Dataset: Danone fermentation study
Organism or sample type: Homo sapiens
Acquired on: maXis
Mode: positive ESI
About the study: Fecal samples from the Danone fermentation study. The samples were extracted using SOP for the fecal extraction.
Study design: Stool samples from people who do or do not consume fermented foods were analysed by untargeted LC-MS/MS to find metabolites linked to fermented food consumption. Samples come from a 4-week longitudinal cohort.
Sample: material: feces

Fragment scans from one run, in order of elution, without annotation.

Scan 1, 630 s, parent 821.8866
strong (>30%): 820.2353 821.8936
medium (5-30%): 87.0437 221.9673 244.1630 636.3020 669.7191 673.1010 680.7878 710.5129 785.4977 786.0178 787.0627 792.2124 801.7114 802.2053 802.5511 802.9017 803.2198 803.5654 804.2181 806.9019 814.4206 817.8881 818.9283 819.5887 819.8513 819.9074

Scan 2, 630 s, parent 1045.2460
strong (>30%): 87.0449 1023.6955 1024.2032 1045.2373
medium (5-30%): 203.1284 204.1639 211.1304 341.1868 545.3781 561.3597 563.3697 603.4097 649.4115 650.4315 748.3745 804.5601 823.5468 861.6005 882.6011 923.3334 995.1677 1001.7340 1012.2235 1018.6916 1024.6940 1025.7234 1041.7422 1042.2484

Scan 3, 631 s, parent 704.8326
strong (>30%): 365.1344
medium (5-30%): 81.0309 87.0448 99.0773 117.0930 186.1248 200.1203 215.1437 226.9521 244.1645 267.1792 302.2077 366.1401 403.2731 563.3766 701.3937 702.5105 704.8308
weak (<5%): 281.1831 315.2035

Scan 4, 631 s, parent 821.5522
strong (>30%): 821.5504
medium (5-30%): 87.0427 285.8577 337.0957 559.5244 586.9779 612.4260 636.4361 685.4393 685.4839 764.5179 769.5193 775.7260 787.6793 788.3268 795.5325 802.8893 803.2087 806.5400 815.8801 817.5453 818.2576 818.6617 818.9460 819.2755 819.5893 819.6455 819.9048

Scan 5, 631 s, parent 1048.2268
strong (>30%): 1046.7031 1048.2239
medium (5-30%): 87.0451 1023.6940 1024.1912 1044.2268 1044.7201 1045.2183 1045.7351 1046.2184
weak (<5%): 1045.4353 1046.2780 1046.5942

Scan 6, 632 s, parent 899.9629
strong (>30%): 559.5135 899.9546
medium (5-30%): 87.0418 241.2036 322.2078 337.1003 338.1100 342.9057 351.7328 365.1402 438.7819 554.3780 560.5143 641.9344 706.8345 777.6696 779.1086 786.5608 795.5591 844.0760 878.5885 879.9324 880.2715 897.3779 897.6055 897.7261 897.9828 898.3090

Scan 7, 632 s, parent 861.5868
strong (>30%): 861.5973
medium (5-30%): 117.0865 159.1365 271.1611 402.9458 447.2807 467.3038 525.3589 525.8494 621.4067 795.5380 802.8902 803.2324 853.5989 854.5950 857.6617 857.6879 858.6537 859.2589 859.6086 859.6962 859.9557
weak (<5%): 371.2388 441.9459 467.8134 670.4476 803.8770 857.9738

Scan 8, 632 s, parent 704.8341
strong (>30%): 365.1345
medium (5-30%): 81.0297 87.0435 101.0923 117.0922 157.1033 175.1329 233.1738 244.1696 267.1797 287.1915 302.2056 341.1895 364.2453 366.1396 438.2864 649.4109 702.4985 702.8563 704.8328
weak (<5%): 215.1509 337.1075 371.2379 394.7442 475.2857 701.3887

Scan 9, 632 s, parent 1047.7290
strong (>30%): 1047.7144
medium (5-30%): 87.0443 287.1809 490.3355 1017.6891 1023.6962 1024.1997 1024.7083 1044.2422 1044.7256 1045.2336 1045.7593
weak (<5%): 200.1250 351.0019 365.1479 401.2214 505.3268 619.4142 661.9455 773.0280 802.8799 936.5472 947.3511 971.6957 994.6921 1016.7013 1043.2542 1043.8668

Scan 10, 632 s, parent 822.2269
strong (>30%): 820.2324 820.5626 822.2274
medium (5-30%): 87.0442 99.0797 186.1248 226.9523 315.2097 316.2173 336.2048 487.3294 550.4322 561.3735 685.4441 734.0214 754.2589 779.4258 803.2247 803.5524 806.5424 807.2466 818.0662 818.5867 818.9188 819.0720 819.5883 819.6647 819.8976

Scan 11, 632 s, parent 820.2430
strong (>30%): 87.0456 200.1207 435.3420 485.3137 816.0646 816.5665 817.0528 818.5818
medium (5-30%): 99.0854 206.0206 206.9251 261.1669 271.1333 315.8672 414.2588 441.2788 457.3863 479.3660 510.8097 523.9918 713.4844 792.0125

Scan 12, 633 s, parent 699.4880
strong (>30%): 81.0329 87.0438 117.0911 215.1481 267.1743 287.1828 337.0993 365.1333 389.2482 545.3622 563.3693 696.6843
medium (5-30%): 115.0728 157.1219 261.1710 302.2021 371.2457 409.2662 438.7839 539.3880 646.4580 647.4368 696.4756 697.6392

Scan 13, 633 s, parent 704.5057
strong (>30%): 365.1359
medium (5-30%): 81.0302 87.0451 101.0956 115.0734 117.0886 175.1323 186.1250 203.1294 215.1482 226.9524 233.1774 244.1705 247.8280 257.1580 273.1891 286.8620 291.2060 313.2037 363.9158 366.1367 409.2679 447.3090 545.3726 699.4988 702.4934 702.9531

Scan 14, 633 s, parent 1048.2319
strong (>30%): 1046.7070 1048.2296
medium (5-30%): 87.0436 117.0902 795.5378 1024.2181 1024.7067 1044.2266 1044.7360 1045.2347 1045.7404 1046.2803
weak (<5%): 157.1229 313.1920 337.1063 706.8208 821.5544 829.1656 851.8358 911.6194 1026.8427 1043.7649 1044.0598 1044.1401 1045.0977 1045.1505 1045.3135 1045.5557

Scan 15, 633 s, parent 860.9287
strong (>30%): 860.9323
medium (5-30%): 101.0969 184.8911 273.1640 306.2018 389.2561 438.3022 493.8612 496.3299 496.8361 496.8652 505.3513 525.8555 549.4310 554.3701 554.8792 641.9401 679.4787 699.9826 737.5029 795.5532 803.5577 853.6129 857.6022 857.6714 858.6266 858.6860 859.2783

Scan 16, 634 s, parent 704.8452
strong (>30%): 365.1384 704.8382
medium (5-30%): 81.0330 87.0424 117.0911 175.1314 233.1769 247.8345 258.1664 267.1776 366.1398
weak (<5%): 200.1237 215.1487 273.1871 305.8753 389.2537 438.8004 487.3142 563.3746 699.4879

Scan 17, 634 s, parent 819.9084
strong (>30%): 87.0423 337.1017 539.3494 685.4387 806.8865 815.5706 816.0722 816.5676 817.0145 817.0541 817.5716 819.9024
medium (5-30%): 88.0466 258.1664 466.7746 487.3274 515.1714 611.3881 817.3124 817.7476 817.8749 818.2490 818.3608

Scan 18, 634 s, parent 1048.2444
strong (>30%): 1046.7067
medium (5-30%): 81.0320 87.0460 99.0797 117.0920 371.2436 412.7752 447.2947 458.7914 533.3253 795.5513 1001.6976 1023.7103 1024.2075 1038.7069 1044.2334 1044.7358 1045.2477 1045.3552 1045.6418 1045.7509 1046.2544 1046.6055
weak (<5%): 226.1381 386.8876 413.2836 679.5030 823.5603

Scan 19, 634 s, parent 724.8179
strong (>30%): 685.4420 724.8274
medium (5-30%): 87.0441 200.1193 293.2068 337.1036 469.1208 499.0475 614.6225 663.4580 686.4415 706.1442 706.4789 707.1499 721.4914 722.2285 722.4799 722.5189
weak (<5%): 360.2477 481.6674 587.5427 685.3472 687.4565 706.7969 717.5226 721.5854 722.4060

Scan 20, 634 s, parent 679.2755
strong (>30%): 337.1059 365.1370
medium (5-30%): 338.1099 365.0966 366.1399 367.1398 675.9540 677.4125
weak (<5%): 663.4558 676.4413

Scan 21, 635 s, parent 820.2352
strong (>30%): 81.0328 87.0447 117.0888 816.0633 816.5394 817.0631 817.6127 818.5067 818.5838 820.2305
medium (5-30%): 184.9885 337.1008 383.2654 452.2878 603.4130 676.8425 706.4802 782.0677 786.0090 787.0495 802.5385 802.8863 806.2311 815.7217 816.6599 817.1905 817.5287 818.0772

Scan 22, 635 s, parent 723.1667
strong (>30%): 685.4387 686.4355
medium (5-30%): 87.0441 117.0938 118.0874 168.9893 200.1225 283.2604 337.1024 338.7413 360.2543 365.1431 379.1572 382.2553 394.2450 399.1320 433.1243 519.8220 539.3118 580.3865 649.4390 687.4482 706.1458 720.6526 721.4387 721.4963 721.6131

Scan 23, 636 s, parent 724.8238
strong (>30%): 685.4367 686.4411 724.8151
medium (5-30%): 87.0445 101.0671 153.1268 203.1293 229.1463 244.1676 293.2102 397.0417 423.7734 443.2685 475.2901 680.4611 686.3855 687.4514 706.1428 706.4772 706.8170 706.8459 720.2039 721.4298 721.5125 722.5043 723.1641

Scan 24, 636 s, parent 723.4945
strong (>30%): 685.4366
medium (5-30%): 87.0446 117.0904 244.1687 287.1896 291.2182 365.1250 587.5475 675.7607 685.4993 685.7487 686.4409 709.8097 720.0081 720.5463 721.0065 721.5137 721.5690 721.6443 721.8664 723.5006

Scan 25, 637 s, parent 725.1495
strong (>30%): 685.4404 686.4473 725.1509
medium (5-30%): 87.0437 117.0905 175.1350 226.9599 233.1789 247.8322 286.8644 316.2044 337.1070 416.2895 423.2625 533.2977 587.5615 661.4406 705.7722 706.1519 706.4839 706.8267 707.1584 721.5134 721.5972 722.5119 723.1656 723.2643 723.4922

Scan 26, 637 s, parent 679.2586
strong (>30%): 337.1048 365.1375
medium (5-30%): 338.1035 366.1388 677.4108
weak (<5%): 551.3275 663.4549 675.4465 675.9592

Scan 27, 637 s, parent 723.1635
strong (>30%): 87.0437 685.4338 686.4415 721.4972 723.1724
medium (5-30%): 86.0697 117.0900 273.1896 293.1964 336.9734 337.1098 341.1835 686.3531 686.3950 704.4706 705.4817 706.4980 709.7448 719.5728 720.5424 720.9926 721.5970

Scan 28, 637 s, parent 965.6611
strong (>30%): 965.6582
medium (5-30%): 81.0340 137.1107 175.1320 177.1120 177.8661 250.1531 306.8877 365.1333 429.2834 441.3428 459.1035 603.4221 706.4971 717.5212 767.0037 807.0441 901.8099 942.6513 961.1347 961.1797 961.6816 962.0461 962.2664 962.6498 963.1890 963.6832 963.7656

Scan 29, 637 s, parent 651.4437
strong (>30%): 337.1050
medium (5-30%): 338.1098 648.4503 651.4460
weak (<5%): 339.1119

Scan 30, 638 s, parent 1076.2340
strong (>30%): 1076.2268
medium (5-30%): 200.1233 203.1336 298.2093 516.3312 861.6237 989.9772 1001.1984 1047.7404 1052.8053 1053.2146 1073.2435 1073.7396 1074.2761
weak (<5%): 87.0422 292.9887 353.8023 361.9763 365.1379 367.1389 447.0738 619.2190 716.9577 990.6693 1015.0645 1046.7429 1048.2650 1053.7242

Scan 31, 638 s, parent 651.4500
strong (>30%): 337.1055
medium (5-30%): 338.1086 648.4490 651.4488

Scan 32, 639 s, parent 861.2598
strong (>30%): 861.2657
medium (5-30%): 175.1329 429.2749 467.2976 612.4266 728.4894 757.5264 796.5648 803.5886 858.3055 859.2787 859.6105
weak (<5%): 117.0897 157.1198 300.9933 342.9310 409.2555 438.2887 487.3326 496.3250 525.8549 554.3790 583.3993 670.9716 802.2072 853.5941 858.3934 858.5846

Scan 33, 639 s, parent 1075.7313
strong (>30%): 1073.7507 1075.7286
medium (5-30%): 81.0334 117.0933 157.1198 200.1200 203.1297 227.0252 233.1728 338.1158 362.9223 591.3737 612.9510 710.8229 823.5820 900.6329 978.3145 989.1764 1052.7399 1053.1152 1053.2365 1053.7639 1073.2391 1073.6538
weak (<5%): 207.0943 326.8850 374.2404 566.8455

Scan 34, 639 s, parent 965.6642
strong (>30%): 965.6680
medium (5-30%): 99.0788 101.0763 158.9706 186.1546 313.2023 319.2120 337.0969 419.0834 559.3232 862.3375 879.4261 899.2228 921.6096 922.6335 942.6562 943.1810 943.6630 960.6469 961.1789 961.5217 961.6635 961.7243 962.1600 962.6906 963.1909 963.6638 963.7025

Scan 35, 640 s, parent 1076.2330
strong (>30%): 1073.2479 1073.7535 1076.2294
medium (5-30%): 226.9523 1074.2585
weak (<5%): 87.0496 319.2143 337.0998 356.2586 371.2159 378.3584 399.2445 463.1905 650.4387 683.4307 725.1257 816.9788 860.9590 886.6047 916.7928 995.6716 1052.7235 1053.2224 1053.7258 1071.7410 1073.1138 1073.9534 1074.5638

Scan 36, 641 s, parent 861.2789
strong (>30%): 861.2664
medium (5-30%): 244.1635 380.2480 641.9386 802.8914 857.6428 859.2811 859.6085
weak (<5%): 87.0444 175.1386 312.2163 337.1148 496.3245 554.3713 554.8773 612.4200 612.9212 725.5179 728.5258 795.5618 803.5820 837.5442 853.5699 858.0876 858.5792 858.6448 858.9355 859.7016

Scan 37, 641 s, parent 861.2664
strong (>30%): 861.2660
medium (5-30%): 496.3303 687.9147 802.8800 853.5942 858.6077 859.2900 859.6175
weak (<5%): 87.0427 99.0737 101.0941 157.1215 197.1162 313.1945 325.2208 337.1017 389.2573 429.3042 496.8339 554.3761 559.5276 612.4152 621.4155 677.4589 720.5038 793.9318 803.2336 857.5692

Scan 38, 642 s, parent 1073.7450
strong (>30%): 81.0309 87.0432 200.1198 226.9534 1052.7330 1053.7153 1071.2687 1073.7540
medium (5-30%): 88.0486 202.1284 203.1340 216.9207 228.9514 233.1761 241.1030 261.1714 275.0506 283.0609 286.1776 316.1842 475.2867 615.0231 763.4888 899.6251 901.2100 918.9699 1053.1633 1071.7715

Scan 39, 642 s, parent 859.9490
strong (>30%): 157.1187 226.9501 244.1650 277.2352 302.2111 389.2540 409.2586 438.2791 448.2966 496.3304 525.3510 583.3933 583.8953 612.4036 612.9251 641.9269 670.4502 679.4618 735.7842 795.5540 802.8898 854.5876 855.7225 857.5739 857.6690 857.7150 858.0770 858.2978

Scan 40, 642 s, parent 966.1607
strong (>30%): 963.1857 966.1664
medium (5-30%): 98.0679 99.0779 157.1242 189.0159 191.1076 226.9141 233.0827 261.1458 307.1872 316.7279 337.1133 428.2768 450.7717 528.2671 803.8763 818.5828 861.9420 862.2637 909.9609 951.3938 961.6481 962.1758 962.7410 963.6677 964.0043 964.2134

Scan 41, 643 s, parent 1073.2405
strong (>30%): 1073.2484
medium (5-30%): 87.0436 117.0939 200.1237 201.0145 203.1242 229.1405 261.1740 337.1120 358.9303 569.1827 590.8631 630.9116 757.5160 805.1948 821.5468 823.2179 881.0960 964.6229 1001.0475 1025.2240 1028.3092 1052.7117 1053.2130 1053.7069 1060.5375 1071.0425 1071.2780

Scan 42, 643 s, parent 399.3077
strong (>30%): 399.3063
medium (5-30%): 87.0929 162.9991 199.0126 233.1533 280.9986 359.1365
weak (<5%): 215.0613 228.9496 262.9887 299.1208 299.1699 337.0984 354.8201 355.2118 397.3040

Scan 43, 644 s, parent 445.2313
strong (>30%): 179.0727 187.0434 287.1235 389.1609 399.2381 443.2817 443.3351
medium (5-30%): 90.9760 101.0674 115.9671 168.0763 197.0806 203.1324 226.9502 229.0649 250.9912 260.0392 295.1935 312.9715 315.1041 316.9741 328.3000 352.8960 357.2422 358.1873 359.2443 402.9417 403.3620

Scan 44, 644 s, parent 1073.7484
strong (>30%): 87.0427 1052.7252 1071.2853 1073.7603
medium (5-30%): 157.1250 215.1681 273.1859 359.1469 475.2851 501.3415 533.3334 729.1206 738.9927 789.2128 817.5823 953.1121 966.6603 969.1742 983.9004 1000.6984 1002.5416 1024.3557 1030.2125 1053.7336 1054.2114 1055.7544 1057.7198 1071.8094

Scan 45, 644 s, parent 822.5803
strong (>30%): 87.0450 802.8862 819.9016 820.2384 820.5671 820.9150 821.0699
medium (5-30%): 81.0269 100.0824 117.0927 203.1254 260.1993 315.1973 323.2041 523.0339 561.3807 666.5818 739.3108 765.5315 770.5329 777.5560 787.5682 801.4655 803.9119 818.5771 818.9246 819.6762 820.2780

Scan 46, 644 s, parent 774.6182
strong (>30%): 226.9536 706.6389 707.6480
medium (5-30%): 81.0326 131.0726 148.0049 176.1382 186.1311 210.1188 233.1749 282.2741 342.2926 365.1302 430.9342 533.3196 627.4333 640.4380 668.9594 687.1423 703.4225 705.6599 707.5281 708.6435 720.8068 770.9287 771.0111 771.4952 772.5865

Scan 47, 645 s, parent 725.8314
strong (>30%): 685.4348 725.8267
medium (5-30%): 87.0446 233.1745 295.8575 686.4422 723.1738 723.4977 723.8334 723.9999 724.1665
weak (<5%): 81.0317 88.0476 99.0803 117.0924 186.1261 200.1224 203.1316 229.1460 255.1534 315.2004 345.7250 360.2513 447.2943 722.5009 723.7664

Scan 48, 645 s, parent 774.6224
strong (>30%): 706.6360 707.6532
medium (5-30%): 99.0828 101.0752 117.0927 151.1001 203.1283 217.1966 226.9496 229.0993 330.7939 488.3394 489.3355 528.2906 561.3697 587.3704 626.9243 705.9870 708.6392 725.8271 730.6291 743.5580 753.8063 770.5087 770.6158 771.0033 772.6090 772.7971

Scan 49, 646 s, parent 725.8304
strong (>30%): 685.4387 725.8315
medium (5-30%): 81.0317 87.0437 117.0931 203.1299 206.1379 247.8330 287.1873 371.2489 686.4385 687.4429 723.1603 723.4937 723.8375 724.1764 724.2464
weak (<5%): 99.0779 175.1327 197.1167 313.1978 365.1378 684.4528 722.5170

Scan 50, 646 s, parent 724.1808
strong (>30%): 87.0449 685.4351 686.4441 724.1766
medium (5-30%): 81.0288 117.0915 175.1340 200.1192 203.1276 233.1773 475.2914 662.4550 720.5111 721.5085 722.5114

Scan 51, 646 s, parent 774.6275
strong (>30%): 706.6369 707.6376
medium (5-30%): 226.9533 229.1429 233.1720 244.1723 251.0074 292.9373 331.0303 337.1100 365.1211 430.8980 613.3345 667.0375 707.1194 707.7173 725.1143 725.5112 725.8221 741.2864 758.2256 764.2153 770.5243 770.6395 771.0045 771.5133 772.0107 772.6182
